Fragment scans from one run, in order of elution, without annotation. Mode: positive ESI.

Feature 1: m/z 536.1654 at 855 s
299.0581 (100)
280.9360 (71)
503.2390 (31)
414.9890 (26)
501.4271 (20)
133.1371 (20)
518.9020 (20)
239.1490 (18)
327.3790 (17)
358.7730 (15)
281.3130 (14)
468.8770 (13)
343.4231 (12)
149.0610 (12)
476.0861 (12)
520.0060 (12)
311.2710 (11)
434.4060 (11)
267.1190 (11)
345.2381 (9)
263.8260 (8)
298.2740 (8)
341.2270 (7)
383.0880 (7)
221.1600 (7)
158.9350 (7)
216.8240 (7)
225.0000 (7)

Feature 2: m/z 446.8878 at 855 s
242.9170 (100)
106.9080 (39)
174.8751 (22)
269.1680 (11)
264.1500 (8)
364.2990 (6)
159.1220 (6)
83.0530 (6)
267.2230 (5)
387.3490 (5)
310.8170 (5)
321.0670 (4)
318.1810 (4)
130.9230 (3)

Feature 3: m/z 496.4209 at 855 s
283.2130 (100)
89.1190 (44)
133.1680 (31)
271.0380 (18)
177.1110 (13)
165.0560 (11)
479.7330 (9)
283.7770 (8)
239.0940 (8)
374.9500 (8)
195.2020 (8)
241.0201 (8)
104.9891 (8)
375.6901 (7)
461.2950 (5)
478.7440 (4)
117.0281 (4)
479.2460 (3)

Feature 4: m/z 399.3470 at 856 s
271.1271 (100)
383.3210 (27)
89.1090 (20)
164.9560 (16)
311.1440 (10)
132.9800 (9)
93.0510 (6)
147.1500 (5)
256.0991 (4)
163.0700 (4)
340.2740 (4)
272.1010 (4)
334.7760 (3)

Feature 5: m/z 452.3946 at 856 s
239.1010 (100)
133.0420 (35)
89.0240 (24)
227.1831 (14)
435.6740 (12)
317.0910 (11)
154.9400 (8)
285.2250 (8)
195.0820 (5)
435.3000 (4)
389.7810 (4)
126.1000 (4)
293.3450 (4)
105.0340 (4)
384.2790 (4)
291.2010 (4)
176.9680 (3)

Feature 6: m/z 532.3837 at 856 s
515.3410 (100)
532.3890 (74)
321.3441 (18)
89.0070 (17)
277.2440 (15)
165.0210 (15)
133.1381 (14)
403.2451 (14)
177.0910 (11)
191.1780 (10)
399.1730 (8)
120.9280 (8)
329.0250 (6)
395.8670 (6)
147.0040 (5)
213.1810 (5)
319.8220 (5)
123.9050 (5)
150.9980 (4)
514.7850 (4)
226.7620 (4)
271.2941 (4)
208.9650 (4)
315.3520 (3)
282.8430 (3)

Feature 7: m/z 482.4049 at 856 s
283.2030 (100)
88.9760 (52)
133.0500 (45)
177.1471 (19)
465.3191 (9)
288.8250 (6)
239.2261 (4)
221.0650 (4)
90.9760 (4)
346.0800 (4)
278.7940 (3)
130.9920 (3)

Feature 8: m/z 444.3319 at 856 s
315.2400 (100)
427.2090 (64)
133.0830 (42)
277.2591 (33)
165.0300 (23)
202.9700 (18)
129.1310 (16)
426.2900 (15)
139.0920 (15)
120.9820 (15)
208.9520 (13)
233.1390 (13)
398.7511 (12)
110.8750 (12)
283.1671 (11)
428.1650 (10)
316.6840 (8)
71.0410 (8)
325.3180 (6)
308.0620 (6)
101.0680 (6)
314.7330 (5)
226.9651 (5)
91.0321 (4)
73.0190 (4)

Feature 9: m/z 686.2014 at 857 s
432.1670 (100)
431.0880 (77)
430.1240 (53)
361.0370 (41)
357.0940 (40)
356.0920 (38)
359.9990 (37)
343.0270 (36)
358.1150 (34)
361.9890 (31)
342.0260 (31)
344.0391 (27)
221.1741 (25)
429.1420 (24)
359.0230 (23)
341.0440 (22)
355.0990 (22)
222.1281 (20)
223.1021 (19)
148.9850 (17)
225.0370 (16)
227.0591 (10)
226.0310 (9)
286.0100 (9)
287.0860 (9)
150.0051 (8)
285.0131 (7)
239.0790 (7)

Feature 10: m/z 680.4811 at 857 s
663.5010 (100)
607.4661 (63)
495.2610 (34)
551.2040 (29)
551.5250 (25)
495.5860 (16)
607.0811 (11)
439.1761 (8)
663.1310 (6)
496.0031 (5)
664.0931 (5)
664.5220 (4)

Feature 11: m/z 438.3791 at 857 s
239.1111 (100)
132.9751 (36)
88.9600 (31)
421.3260 (16)
176.9131 (7)
271.2701 (6)
227.1210 (3)
151.0310 (3)

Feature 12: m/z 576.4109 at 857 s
277.2610 (100)
559.4031 (81)
133.1371 (55)
515.3890 (28)
86.9781 (27)
195.0780 (22)
208.9020 (19)
447.2570 (16)
211.1130 (16)
232.9990 (15)
261.1790 (14)
88.9910 (11)
150.8261 (10)
373.4270 (9)
237.0010 (9)
148.8630 (9)
304.7400 (9)
429.7020 (9)
427.0680 (8)
372.4610 (8)
559.8280 (7)
164.8620 (7)

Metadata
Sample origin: Komagataella phaffii
Instrument: Orbitrap ID-X
Material: yeast cells
Method: reverse phase, positive mode, MSn (MS3) on Orbitrap ID-X
Title: Komagataella phaffii lipids RP IDX
